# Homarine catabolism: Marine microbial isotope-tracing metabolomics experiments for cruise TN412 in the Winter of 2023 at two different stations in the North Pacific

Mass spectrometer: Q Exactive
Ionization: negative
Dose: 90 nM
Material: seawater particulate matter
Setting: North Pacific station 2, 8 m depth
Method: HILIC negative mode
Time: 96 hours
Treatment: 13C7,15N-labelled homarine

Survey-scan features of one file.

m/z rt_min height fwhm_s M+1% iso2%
235.121 0.40 6.4e4 9 - -
269.928 0.40 6.2e4 6 - -
119.024 0.41 2.2e5 11 - -
187.073 0.41 8.8e4 48 - -
123.765 0.41 7.2e4 42 - -
179.057 0.41 5.7e4 8 - -
213.089 0.43 1.8e5 20 - -
211.073 0.43 8.4e4 7 - -
76.003 0.43 8.4e4 8 - -
193.073 0.43 7.2e4 9 - -
89.023 0.43 5.6e4 10 - -
749.761 0.46 9.3e4 9 - -
114.935 0.46 9.3e4 10 - -
61.017 0.48 2.0e5 16 - -
98.035 0.48 1.1e5 11 - -
134.071 0.49 2.9e5 14 - -
133.059 0.49 1.7e5 23 - -
93.045 0.49 1.4e5 9 - -
191.057 0.49 1.2e5 7 - -
146.054 0.49 9.8e4 8 - -
621.815 0.49 8.9e4 8 - -
227.105 0.49 8.8e4 19 - -
103.029 0.49 6.7e4 6 - -
205.073 0.49 5.7e4 10 - -
61.998 0.50 1.3e5 7 - -
284.268 0.50 1.0e5 46 - -
117.091 0.52 1.1e5 39 - -
112.985 0.52 7.9e4 14 - -
71.013 0.52 6.0e4 13 - -
167.960 0.54 6.0e4 17 - -
568.833 0.55 7.8e4 10 - -
84.027 0.57 1.2e5 74 - -
633.796 0.57 9.1e4 7 - -
707.771 0.57 9.0e4 9 - -
377.983 0.60 1.1e5 26 - -
121.028 0.60 8.2e4 47 - -
119.048 0.60 6.5e4 7 - -
121.059 0.61 9.5e4 102 - -
197.083 0.61 7.7e4 10 - -
168.049 0.61 5.9e4 11 - -
758.754 0.61 5.8e4 7 - -
129.091 0.63 7.2e4 24 - -
115.050 0.63 6.6e4 22 - -
108.045 0.63 5.1e4 8 - -
61.036 0.65 1.1e5 30 - -
179.057 0.65 6.5e4 5 - -
90.009 0.66 4.4e5 32 - -
202.073 0.66 2.0e5 25 - -
61.002 0.66 1.4e5 6 - -
151.062 0.66 1.0e5 13 - -
182.047 0.66 7.7e4 36 - -
187.081 0.66 6.0e4 8 - -
147.056 0.66 5.8e4 7 - -
172.062 0.68 3.6e5 30 - -
189.078 0.68 2.8e5 75 - -
190.073 0.68 1.9e5 8 - -
184.062 0.68 1.8e5 27 - -
107.037 0.68 1.8e5 106 - -
213.089 0.68 1.6e5 14 - -
164.082 0.68 1.6e5 31 - -
134.059 0.68 1.2e5 10 - -
140.046 0.68 1.1e5 38 - -
117.045 0.68 1.0e5 11 - -
155.036 0.68 1.0e5 23 - -
96.044 0.68 1.0e5 14 - -
189.089 0.68 8.6e4 39 - -
148.070 0.68 8.0e4 11 - -
112.039 0.68 8.0e4 33 - -
336.328 0.68 6.9e4 11 - -
139.062 0.68 6.7e4 6 - -
218.105 0.68 6.5e4 9 - -
149.071 0.68 5.3e4 8 - -
61.017 0.69 3.6e5 5 - -
255.100 0.69 8.7e4 24 - -
193.073 0.69 7.3e4 14 - -
103.028 0.69 5.3e4 10 - -
131.061 0.73 6.8e4 11 - -
614.800 0.74 5.5e4 8 - -
61.004 0.77 9.4e4 11 - -
633.295 0.77 6.1e4 4 - -
158.055 0.77 5.6e4 14 - -
197.083 0.77 5.5e4 6 - -
61.998 0.79 1.3e5 9 - -
114.935 0.79 6.8e4 19 - -
754.083 0.79 4.9e4 11 - -
174.078 0.80 1.7e5 44 - -
199.073 0.80 1.1e5 8 - -
147.030 0.80 1.1e5 16 - -
252.100 0.80 6.6e4 7 - -
508.837 0.80 6.3e4 7 - -
187.098 0.80 6.1e4 10 - -
167.960 0.80 5.8e4 31 - -
146.035 0.82 1.8e5 74 - -
149.082 0.82 8.3e4 55 - -
119.048 0.82 7.4e4 28 - -
164.065 0.82 6.7e4 5 - -
719.764 0.82 5.1e4 9 - -
99.019 0.83 2.6e5 60 - -
225.089 0.83 2.0e5 56 - -
237.089 0.83 9.8e4 53 - -
110.071 0.83 9.1e4 11 - -
123.019 0.83 8.4e4 46 - -
73.016 0.83 8.1e4 73 - -
131.043 0.83 8.0e4 48 - -
119.043 0.83 6.3e4 16 - -
178.062 0.83 6.1e4 25 - -
172.070 0.83 5.7e4 20 - -
179.057 0.83 5.1e4 9 - -
146.071 0.85 3.7e5 34 - -
176.057 0.85 8.5e4 19 - -
242.105 0.85 7.3e4 28 - -
178.073 0.85 6.5e4 25 - -
151.070 0.85 5.5e4 15 - -
134.054 0.85 5.4e4 7 - -
84.950 0.86 5.4e4 6 - -
87.008 0.88 5.1e4 17 - -
93.008 0.90 3.0e5 23 - -
133.040 0.90 1.9e5 77 - -
63.999 0.90 8.1e4 87 - -
160.070 0.90 5.6e4 6 - -
112.051 0.90 5.2e4 13 - -
165.077 0.91 1.8e5 15 - -
215.010 0.91 6.6e4 26 - -
158.035 0.91 6.3e4 27 - -
78.918 0.91 6.0e4 10 - -
61.004 0.91 5.6e4 9 - -
127.050 0.93 9.7e4 26 - -
137.071 0.93 7.4e4 40 - -
191.057 0.93 6.7e4 37 - -
171.138 0.93 6.5e4 16 - -
159.030 0.93 6.1e4 27 - -
129.045 0.93 5.5e4 11 - -
666.281 0.94 9.0e4 15 - -
312.012 0.94 8.3e4 36 - -
224.094 0.94 7.2e4 25 - -
97.003 0.94 5.8e4 12 - -
93.008 0.96 2.9e5 55 - -
61.036 0.96 9.0e4 74 - -
241.084 0.96 7.6e4 21 - -
199.062 0.96 7.0e4 12 - -
147.056 0.96 6.8e4 38 - -
172.051 0.96 6.1e4 35 - -
187.062 0.97 2.1e5 30 - -
174.067 0.97 1.2e5 41 - -
176.082 0.97 1.0e5 82 - -
417.976 0.97 6.0e4 37 - -
164.065 0.97 6.0e4 4 - -
844.723 0.97 5.6e4 8 - -
61.017 0.99 1.8e5 12 - -
143.035 0.99 1.3e5 40 - -
230.105 0.99 1.2e5 53 - -
211.074 0.99 1.1e5 21 - -
227.105 0.99 9.6e4 19 - -
229.084 0.99 7.9e4 24 - -
223.074 0.99 7.2e4 35 - -
187.081 0.99 6.6e4 12 - -
137.054 0.99 6.5e4 20 - -
184.007 0.99 6.2e4 25 - -
226.073 0.99 6.1e4 7 - -
205.073 0.99 5.9e4 6 - -
252.101 0.99 5.9e4 13 - -
185.046 0.99 5.2e4 5 - -
213.089 1.00 1.6e5 30 - -
272.019 1.00 7.3e4 38 - -
108.044 1.00 4.9e4 11 - -
72.008 1.02 1.2e5 10 - -
146.054 1.02 1.1e5 17 - -
76.003 1.02 1.0e5 44 - -
251.105 1.02 5.8e4 20 - -
152.082 1.02 5.4e4 24 - -
293.177 1.02 4.9e4 6 - -
129.091 1.04 5.0e4 36 - -
193.073 1.07 5.8e4 7 - -
72.992 1.08 4.8e4 10 - -
218.105 1.10 6.4e4 22 - -
61.017 1.11 3.9e5 11 - -
83.043 1.13 6.3e4 29 - -
217.084 1.13 5.6e4 5 - -
124.059 1.13 5.6e4 14 - -
103.029 1.14 5.2e4 17 - -
108.032 1.16 8.2e4 16 - -
122.054 1.16 5.7e4 5 - -
110.071 1.18 6.9e4 38 - -
158.055 1.18 5.5e4 12 - -
613.800 1.19 6.5e4 12 - -
151.070 1.21 5.0e4 11 - -
257.116 1.21 4.9e4 14 - -
479.071 1.22 6.5e4 10 - -
378.887 1.22 5.6e4 7 - -
61.001 1.24 3.2e5 12 - -
132.039 1.24 7.3e4 12 - -
99.055 1.24 5.9e4 14 - -
429.073 1.24 4.9e4 13 - -
66.017 1.27 7.4e4 13 - -
61.004 1.27 5.3e4 22 - -
151.051 1.30 5.4e4 22 - -
426.968 1.31 2.8e5 12 - -
298.943 1.31 2.5e5 7 - -
112.985 1.31 6.2e4 16 - -
443.089 1.31 6.2e4 8 - -
224.094 1.31 5.9e4 38 - -
176.094 1.31 5.8e4 18 - -
119.043 1.31 5.4e4 14 - -
379.077 1.33 7.7e4 12 - -
134.054 1.33 5.7e4 15 - -
365.061 1.34 1.6e5 9 - -
265.148 1.34 8.4e4 16 - -
97.003 1.34 5.9e4 18 - -
208.077 1.34 5.4e4 5 - -
343.228 1.36 9.8e4 17 - -
415.058 1.36 6.2e4 9 - -
170.072 1.36 5.0e4 19 - -
351.045 1.37 2.6e5 9 - -
159.030 1.37 6.8e4 9 - -
114.935 1.37 6.1e4 12 - -
154.087 1.37 5.6e4 23 - -
358.211 1.37 5.5e4 8 - -
179.057 1.37 5.3e4 12 - -
301.048 1.39 3.2e5 7 - -
445.212 1.39 8.4e4 7 - -
123.030 1.39 5.3e4 15 - -
112.051 1.39 5.1e4 20 - -
158.055 1.39 4.9e4 15 - -
315.064 1.40 2.1e5 9 - -
251.202 1.40 2.0e5 14 - -
275.202 1.40 1.2e5 11 - -
360.226 1.40 7.1e4 17 - -
331.059 1.40 6.2e4 5 - -
319.219 1.40 6.1e4 5 - -
126.066 1.40 4.8e4 10 - -
323.223 1.42 4.8e5 22 - -
287.033 1.42 1.4e5 6 - -
205.073 1.42 6.1e4 6 - -
99.055 1.42 5.9e4 6 - -
175.098 1.42 5.4e4 29 - -
108.032 1.42 5.3e4 7 - -
135.970 1.42 5.3e4 21 - -
357.207 1.44 1.7e5 16 - -
387.170 1.44 1.2e5 12 - -
61.027 1.44 7.7e4 16 - -
236.096 1.44 7.1e4 6 - -
365.270 1.44 5.7e4 9 - -
297.244 1.44 5.6e4 5 - -
121.029 1.44 5.2e4 22 - -
315.197 1.45 5.4e5 16 23 -
293.212 1.45 4.0e5 15 27 -
225.186 1.45 3.7e5 12 - -
227.202 1.45 3.5e5 12 14 -
335.223 1.45 3.5e5 17 - -
284.996 1.45 1.9e5 9 - -
330.984 1.45 1.8e5 8 - -
231.139 1.45 1.5e5 10 - -
250.189 1.45 1.3e5 14 - -
325.230 1.45 1.1e5 21 - -
353.174 1.45 1.0e5 13 - -
239.129 1.45 6.7e4 5 - -
339.218 1.45 5.9e4 10 - -
251.051 1.45 5.7e4 7 - -
294.179 1.45 5.1e4 12 - -
189.089 1.45 5.0e4 15 - -
285.207 1.47 4.2e5 17 17 -
61.017 1.47 3.4e5 6 - -
359.223 1.47 2.5e5 15 - -
273.186 1.47 1.2e5 17 - -
319.228 1.47 7.9e4 18 - -
197.154 1.47 7.3e4 10 - -
299.202 1.47 7.3e4 14 - -
237.035 1.48 3.4e5 6 - -
282.998 1.48 2.2e5 7 - -
208.059 1.48 1.4e5 13 - -
213.186 1.48 1.0e5 12 - -
241.084 1.48 7.0e4 16 - -
187.098 1.48 5.8e4 31 - -
90.009 1.49 4.4e5 37 - -
329.176 1.49 3.7e5 17 22 -
293.176 1.49 2.9e5 11 - -
205.123 1.49 2.3e5 8 - -
216.089 1.49 1.9e5 30 - -
191.093 1.49 1.4e5 27 - -
295.192 1.49 1.2e5 11 - -
131.043 1.49 9.5e4 35 - -
146.046 1.49 9.4e4 19 - -
343.155 1.49 8.5e4 23 - -
122.054 1.49 7.3e4 21 - -
139.017 1.49 6.2e4 6 - -
103.029 1.49 6.1e4 12 - -
170.047 1.49 6.0e4 43 - -
61.027 1.49 5.9e4 6 - -
215.165 1.49 5.8e4 6 - -
124.059 1.49 5.7e4 24 - -
277.181 1.49 5.1e4 5 - -
135.038 1.49 5.1e4 22 - -
217.084 1.49 4.9e4 7 - -
112.051 1.49 4.8e4 10 - -
313.181 1.51 3.2e5 13 27 -
311.223 1.51 2.8e5 14 23 -
295.228 1.51 2.0e5 13 - -
287.165 1.51 1.5e5 13 - -
223.170 1.51 1.4e5 12 - -
259.192 1.51 9.2e4 14 - -
221.154 1.51 8.0e4 14 - -
241.181 1.51 7.5e4 8 - -
207.139 1.51 6.9e4 7 - -
285.186 1.51 6.5e4 15 - -
78.918 1.51 5.9e4 21 - -
163.963 1.51 5.7e4 16 - -
61.001 1.53 3.9e5 10 - -
307.192 1.53 3.6e5 14 20 -
185.154 1.53 1.6e5 9 - -
213.074 1.53 1.6e5 7 - -
329.128 1.53 1.4e5 8 - -
171.009 1.53 1.3e5 6 - -
193.123 1.53 6.8e4 17 - -
242.105 1.53 5.3e4 9 - -
76.987 1.54 2.5e5 6 - -
191.107 1.54 1.4e5 10 - -
303.160 1.54 1.1e5 13 - -
228.089 1.54 1.1e5 31 - -
119.035 1.54 8.7e4 13 - -
203.013 1.54 8.5e4 8 - -
134.054 1.54 6.8e4 11 - -
93.028 1.54 6.7e4 29 - -
158.035 1.54 6.5e4 43 - -
72.992 1.54 6.0e4 11 - -
160.070 1.54 5.6e4 27 - -
266.185 1.56 2.1e5 13 - -
162.982 1.56 1.7e5 5 - -
201.051 1.56 1.4e5 5 - -
389.197 1.56 1.3e5 19 - -
336.227 1.56 1.3e5 14 - -
373.202 1.56 1.2e5 18 - -
375.218 1.56 1.2e5 16 - -
355.190 1.56 1.1e5 16 - -
335.213 1.56 9.6e4 11 - -
168.049 1.56 6.3e4 29 - -
377.984 1.56 6.2e4 7 - -
119.010 1.56 6.2e4 5 - -
231.100 1.56 5.6e4 6 - -
219.102 1.57 1.9e5 9 - -
324.226 1.57 1.7e5 20 - -
249.970 1.57 1.2e5 71 - -
118.992 1.57 9.2e4 6 - -
371.185 1.57 8.9e4 19 - -
327.160 1.57 7.0e4 19 - -
339.182 1.57 5.6e4 6 - -
149.096 1.57 5.5e4 32 - -
355.250 1.59 2.8e5 15 27 -
305.176 1.59 2.7e5 14 21 -
247.134 1.59 2.0e5 10 - -
245.155 1.59 1.7e5 9 - -
405.192 1.59 7.4e4 23 - -
335.187 1.59 5.9e4 24 - -
149.054 1.59 5.3e4 20 - -
89.023 1.59 5.3e4 26 - -
114.935 1.59 5.1e4 8 - -
123.970 1.59 5.0e4 14 - -
277.145 1.61 4.9e5 22 21 -
167.107 1.61 1.7e5 8 - -
95.060 1.61 1.2e5 30 - -
311.187 1.61 1.0e5 24 - -
305.140 1.61 7.5e4 12 - -
131.060 1.61 7.0e4 45 - -
176.057 1.61 6.9e4 21 - -
199.062 1.61 6.8e4 33 - -
233.155 1.61 6.3e4 17 - -
165.041 1.61 5.6e4 14 - -
283.192 1.62 4.2e5 10 18 -
345.171 1.62 3.1e5 18 24 -
353.234 1.62 2.6e5 20 36 -
195.051 1.62 1.8e5 9 - -
361.166 1.62 1.7e5 20 35 -
321.171 1.62 1.2e5 15 - -
449.204 1.62 1.1e5 13 - -
169.086 1.62 9.4e4 13 - -
391.213 1.62 8.1e4 24 - -
233.118 1.62 8.1e4 14 - -
151.039 1.62 5.1e4 8 - -
309.208 1.64 5.5e5 21 21 -
363.182 1.64 4.6e5 23 30 -
281.176 1.64 4.4e5 12 16 -
275.129 1.64 2.5e5 13 - -
280.164 1.64 1.8e5 12 - -
206.559 1.64 1.7e5 13 - -
323.187 1.64 1.6e5 17 - -
173.005 1.64 1.3e5 9 - -
205.087 1.64 1.1e5 11 - -
138.030 1.64 1.0e5 25 - -
195.041 1.64 8.8e4 10 - -
225.113 1.64 7.8e4 11 - -
377.161 1.64 7.2e4 43 - -
172.070 1.64 6.6e4 16 - -
137.071 1.64 6.4e4 22 - -
288.998 1.64 6.2e4 4 - -
195.102 1.65 2.2e5 14 - -
221.118 1.65 1.8e5 10 - -
122.071 1.65 1.4e5 42 - -
235.134 1.65 8.5e4 9 - -
207.567 1.65 8.2e4 6 - -
215.093 1.65 7.1e4 15 - -
377.234 1.65 6.2e4 16 - -
